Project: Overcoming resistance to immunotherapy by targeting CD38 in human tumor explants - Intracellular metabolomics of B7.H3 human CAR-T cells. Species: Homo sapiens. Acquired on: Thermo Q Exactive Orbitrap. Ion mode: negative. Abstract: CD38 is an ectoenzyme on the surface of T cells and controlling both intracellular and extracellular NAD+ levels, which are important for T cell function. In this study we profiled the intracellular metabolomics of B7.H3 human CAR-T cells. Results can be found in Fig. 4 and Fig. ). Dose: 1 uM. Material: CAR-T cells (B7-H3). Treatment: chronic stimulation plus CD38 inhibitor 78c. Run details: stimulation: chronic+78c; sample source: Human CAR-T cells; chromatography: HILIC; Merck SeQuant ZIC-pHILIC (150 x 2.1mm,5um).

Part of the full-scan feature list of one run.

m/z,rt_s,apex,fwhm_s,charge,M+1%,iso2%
73.029,632,1.0e6,19,-,-,-
505.030,632,8.4e5,15,1,22,-
130.998,632,7.3e5,24,-,-,-
293.996,632,6.5e5,24,-,-,-
281.027,632,6.3e5,21,1,14,-
131.023,632,4.2e5,20,-,-,-
251.017,632,3.9e5,23,-,-,-
306.968,632,3.1e5,21,-,-,-
619.039,632,3.0e5,17,-,-,-
391.059,632,2.8e5,16,1,42,-
96.985,632,2.2e5,118,-,-,-
317.050,632,1.9e5,51,-,-,-
151.040,632,1.8e5,21,-,-,-
346.046,632,1.7e5,17,-,-,-
295.995,632,1.7e5,21,-,-,-
469.009,632,1.6e5,16,-,-,-
583.059,632,1.5e5,10,-,-,-
380.051,632,1.5e5,21,-,-,-
405.028,633,1.2e6,22,-,-,-
361.039,633,7.6e5,23,1,38,-
91.022,633,5.6e5,503,-,-,-
213.001,633,5.0e5,23,-,-,-
637.049,633,3.9e5,15,-,-,-
116.983,633,3.8e5,40,-,-,-
399.041,633,3.7e5,15,-,-,-
486.023,633,3.6e5,19,-,-,-
190.982,633,3.3e5,9,-,-,-
378.036,633,2.2e5,19,-,-,-
365.010,633,2.1e5,15,-,-,-
413.014,633,1.9e5,19,-,-,-
293.012,633,1.7e5,17,-,-,-
190.949,633,1.6e5,20,-,-,-
523.040,633,1.5e5,19,-,-,-
289.000,633,1.4e5,14,-,-,-
313.003,634,9.6e5,42,-,-,-
239.016,634,6.3e5,10,-,-,-
417.051,634,3.3e5,14,-,-,-
421.023,634,3.1e5,8,1,45,95
251.003,634,3.0e5,24,-,-,-
146.975,634,2.9e5,26,-,-,-
129.014,634,2.9e5,13,-,-,-
488.022,634,2.7e5,16,-,-,-
246.033,634,2.0e5,14,-,-,-
461.023,634,1.9e5,16,-,-,-
246.027,634,1.6e5,13,-,-,-
457.023,634,1.6e5,12,-,-,-
229.082,634,1.5e5,15,-,-,-
453.088,634,1.4e5,57,-,-,-
392.977,634,1.4e5,40,-,-,-
216.019,635,3.8e5,20,-,-,-
366.989,635,3.0e5,21,-,-,-
312.007,635,2.9e5,42,-,-,-
421.072,635,2.8e5,20,-,-,-
228.996,635,2.6e5,12,-,-,-
124.019,635,2.3e5,7,-,-,-
204.998,635,2.3e5,42,-,-,-
655.059,635,2.0e5,17,-,-,-
397.042,637,6.9e5,17,-,-,-
265.056,637,4.9e5,13,-,-,-
440.997,637,1.6e5,10,-,-,-
379.032,638,1.1e6,16,1,14,-
140.011,638,8.3e5,13,-,-,-
191.012,638,4.6e5,6,-,-,-
269.012,638,2.4e5,13,-,-,-
179.019,638,2.0e5,9,-,-,-
427.011,638,1.8e5,19,-,-,-
364.041,638,1.5e5,7,-,-,-
242.030,639,6.5e5,15,-,-,-
251.040,639,2.0e5,30,-,-,-
94.977,639,1.5e5,43,-,-,-
196.061,639,1.4e5,16,-,-,-
285.025,640,3.7e5,15,-,-,-
241.035,640,2.1e5,26,-,-,-
252.993,640,1.7e5,11,-,-,-
94.984,640,1.6e5,7,-,-,-
135.971,640,1.4e5,40,-,-,-
341.072,641,5.2e5,38,-,-,-
223.024,641,4.0e5,13,-,-,-
192.972,641,2.5e5,27,-,-,-
245.971,641,1.9e5,13,-,-,-
240.051,642,2.5e5,19,-,-,-
312.093,642,1.4e5,9,-,-,-
468.958,644,4.4e5,28,1,24,-
371.974,644,3.5e5,52,-,-,-
386.034,644,3.0e5,8,-,-,-
450.947,644,2.6e5,29,-,-,-
372.039,644,2.1e5,11,-,-,-
408.991,644,1.9e5,40,-,-,-
324.033,644,1.8e5,9,-,-,-
258.061,645,1.2e6,9,1,10,-
371.025,645,8.5e5,14,1,16,-
362.035,645,3.4e5,7,-,-,-
182.045,645,2.2e5,12,-,-,-
394.031,645,2.2e5,16,-,-,-
198.040,645,2.1e5,14,-,-,-
404.044,645,2.0e5,7,1,25,-
212.056,645,2.0e5,15,-,-,-
302.051,646,1.1e6,11,1,12,-
226.035,646,7.9e5,9,1,8,-
170.009,646,6.7e5,11,-,-,-
